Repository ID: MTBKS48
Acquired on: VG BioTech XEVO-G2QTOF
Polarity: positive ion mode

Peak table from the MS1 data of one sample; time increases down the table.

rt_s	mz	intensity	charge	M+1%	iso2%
59	835.102	3.9e2	-	-	-
59	276.009	3.7e2	-	-	-
60	482.102	4.1e2	-	-	-
60	246.059	4.0e2	-	-	-
60	111.007	3.5e2	-	-	-
60	491.990	3.3e2	-	-	-
60	215.140	5.6e2	-	-	-
60	247.054	5.3e2	-	-	-
60	410.075	3.8e2	-	-	-
60	263.081	3.4e2	-	-	-
60	229.155	7.3e2	-	-	-
60	198.068	4.9e2	-	-	-
60	246.065	3.5e2	-	-	-
60	503.149	3.4e2	-	-	-
60	70.064	3.1e2	-	-	-
60	491.975	7.5e2	-	-	-
60	241.156	6.5e2	-	-	-
60	128.070	4.9e2	-	-	-
60	495.023	3.9e2	-	-	-
60	313.145	3.6e2	-	-	-
60	256.129	3.3e2	-	-	-
60	173.140	8.2e2	-	-	-
60	372.112	6.9e2	-	-	-
60	250.012	5.4e2	-	-	-
60	174.075	4.5e2	-	-	-
60	87.029	4.1e2	-	-	-
60	360.085	3.3e2	-	-	-
60	157.013	6.2e2	-	-	-
60	313.140	3.2e2	-	-	-
60	207.051	4.4e2	-	-	-
60	745.148	6.6e2	-	-	-
60	344.079	5.2e2	1	33	-
60	163.056	5.0e2	-	-	-
60	665.191	5.0e2	-	-	-
60	180.049	4.2e2	-	-	-
60	398.055	4.1e2	-	-	-
60	245.059	3.3e2	-	-	-
60	263.093	3.1e2	-	-	-
61	146.063	6.9e2	-	-	-
61	159.029	3.4e2	-	-	-
61	189.039	7.5e2	-	-	-
61	115.039	5.0e2	-	-	-
61	745.132	4.6e2	-	-	-
61	169.034	4.2e2	-	-	-
61	291.065	4.0e2	-	-	-
61	248.969	3.5e2	-	-	-
61	310.091	9.3e2	-	-	-
61	364.973	3.4e2	-	-	-
61	665.181	4.3e2	-	-	-
61	169.039	4.3e2	-	-	-
62	197.070	6.8e2	-	-	-
62	180.054	4.6e2	-	-	-
62	364.981	4.3e2	-	-	-
62	72.081	7.4e2	-	-	-
62	290.079	3.4e2	-	-	-
62	405.010	4.3e2	-	-	-
62	322.967	3.3e2	-	-	-
62	381.080	7.9e2	-	-	-
62	277.967	5.4e2	-	-	-
63	286.926	4.5e2	-	-	-
63	197.064	4.0e2	-	-	-
63	277.972	6.6e2	1	18	-
63	322.968	4.0e2	-	-	-
65	127.039	3.6e2	-	-	-
65	261.040	4.8e2	-	-	-
65	116.068	3.8e2	-	-	-
65	115.040	3.2e2	-	-	-
65	263.088	4.9e2	-	-	-
65	309.101	3.7e2	-	-	-
65	172.976	3.7e2	-	-	-
66	119.031	3.9e2	-	-	-
66	263.084	4.9e2	-	-	-
66	358.090	3.7e2	-	-	-
66	143.035	3.2e2	-	-	-
66	127.038	3.3e2	-	-	-
66	177.043	3.2e2	-	-	-
66	184.076	4.8e2	-	-	-
67	98.986	5.6e2	-	-	-
67	177.037	4.3e2	-	-	-
67	189.037	3.5e2	-	-	-
67	119.025	4.0e2	-	-	-
67	197.044	3.2e2	-	-	-
67	233.056	4.7e2	-	-	-
68	277.972	4.9e2	-	-	-
68	162.024	4.6e2	-	-	-
68	286.923	3.6e2	-	-	-
68	263.094	3.3e2	-	-	-
68	212.060	5.6e2	-	-	-
69	196.039	4.3e2	-	-	-
69	119.027	5.6e2	-	-	-
69	157.013	5.3e2	-	-	-
69	212.053	3.7e2	-	-	-
69	119.031	4.6e2	-	-	-
69	248.969	4.0e2	-	-	-
69	184.072	3.9e2	-	-	-
69	212.056	6.3e2	-	-	-
70	309.091	4.7e2	-	-	-
70	277.973	5.0e2	-	-	-
70	162.021	5.0e2	-	-	-
71	116.070	3.8e2	-	-	-
71	233.055	3.8e2	-	-	-
71	248.969	3.5e2	-	-	-
71	184.070	3.3e2	-	-	-
71	229.950	5.0e2	-	-	-
71	141.956	7.5e2	-	-	-
72	229.953	4.5e2	-	-	-
72	233.060	4.0e2	-	-	-
72	119.029	4.5e2	-	-	-
72	309.100	3.1e2	-	-	-
72	263.091	3.6e2	-	-	-
72	157.013	5.0e2	-	-	-
72	158.961	3.2e2	-	-	-
73	85.028	3.6e2	-	-	-
73	124.040	4.8e2	-	-	-
74	162.024	4.0e2	-	-	-
74	135.946	3.2e2	-	-	-
74	113.964	6.3e2	-	-	-
74	229.950	6.8e2	-	-	-
74	119.031	3.6e2	-	-	-
74	118.087	8.0e2	-	-	-
74	124.044	3.3e2	-	-	-
74	263.083	3.4e2	-	-	-
75	158.963	3.4e2	-	-	-
75	233.057	3.2e2	-	-	-
75	162.021	4.1e2	-	-	-
75	124.038	6.5e2	-	-	-
75	150.054	3.4e2	-	-	-
76	130.051	3.6e2	-	-	-
76	131.035	5.6e2	-	-	-
76	158.960	3.6e2	-	-	-
76	141.956	4.9e2	-	-	-
76	196.043	3.6e2	-	-	-
77	130.090	5.0e2	-	-	-
77	196.067	3.8e2	-	-	-
77	128.950	4.0e2	-	-	-
77	233.061	3.4e2	-	-	-
78	135.945	3.4e2	-	-	-
78	186.957	3.6e2	-	-	-
78	162.021	4.9e2	-	-	-
78	281.050	3.3e2	-	-	-
78	158.962	5.9e2	-	-	-
79	130.049	3.3e2	-	-	-
79	158.959	4.9e2	1	16	-
79	196.050	3.2e2	-	-	-
79	157.013	3.5e2	-	-	-
79	124.039	3.7e2	-	-	-
80	128.950	3.6e2	-	-	-
80	196.046	3.8e2	-	-	-
80	130.966	3.3e2	-	-	-
81	309.093	3.5e2	-	-	-
81	146.091	3.9e2	-	-	-
81	146.093	4.2e2	-	-	-
81	157.015	3.3e2	-	-	-
82	175.024	3.2e2	-	-	-
82	118.033	3.4e2	-	-	-
82	186.956	3.4e2	-	-	-
82	309.092	3.2e2	-	-	-
82	196.049	4.0e2	-	-	-
83	130.084	6.4e2	-	-	-
83	309.096	3.8e2	-	-	-
83	163.941	3.8e2	-	-	-
84	344.081	5.4e2	-	-	-
85	118.031	4.9e2	-	-	-
85	186.956	3.7e2	-	-	-
85	302.137	4.8e2	-	-	-
85	124.040	6.6e2	1	16	-
86	233.065	4.0e2	-	-	-
86	309.094	7.0e2	-	-	-
86	309.098	4.4e2	-	-	-
86	186.958	3.5e2	-	-	-
87	135.946	4.4e2	-	-	-
87	155.974	3.2e2	-	-	-
88	113.965	3.6e2	-	-	-
88	149.959	3.2e2	-	-	-
88	233.060	6.9e2	-	-	-
88	309.094	6.4e2	-	-	-
89	169.034	4.2e2	-	-	-
89	310.089	3.7e2	-	-	-
89	309.096	7.2e2	-	-	-
89	233.058	7.2e2	-	-	-
90	302.129	5.6e2	-	-	-
90	172.976	3.8e2	-	-	-
90	309.094	6.2e2	-	-	-
90	158.961	7.3e2	-	-	-
90	133.031	6.5e2	-	-	-
90	150.059	7.5e2	-	-	-
91	121.064	4.1e2	-	-	-
91	113.963	4.8e2	-	-	-
91	169.037	3.8e2	-	-	-
91	310.089	5.8e2	-	-	-
91	150.056	4.2e2	-	-	-
91	129.018	3.3e2	-	-	-
92	233.053	8.2e2	-	-	-
92	186.955	4.2e2	-	-	-
93	169.034	4.1e2	-	-	-
93	163.940	3.9e2	-	-	-
93	309.085	4.4e2	-	-	-
93	130.964	3.3e2	-	-	-
93	128.950	4.4e2	-	-	-
94	158.961	8.6e2	-	-	-
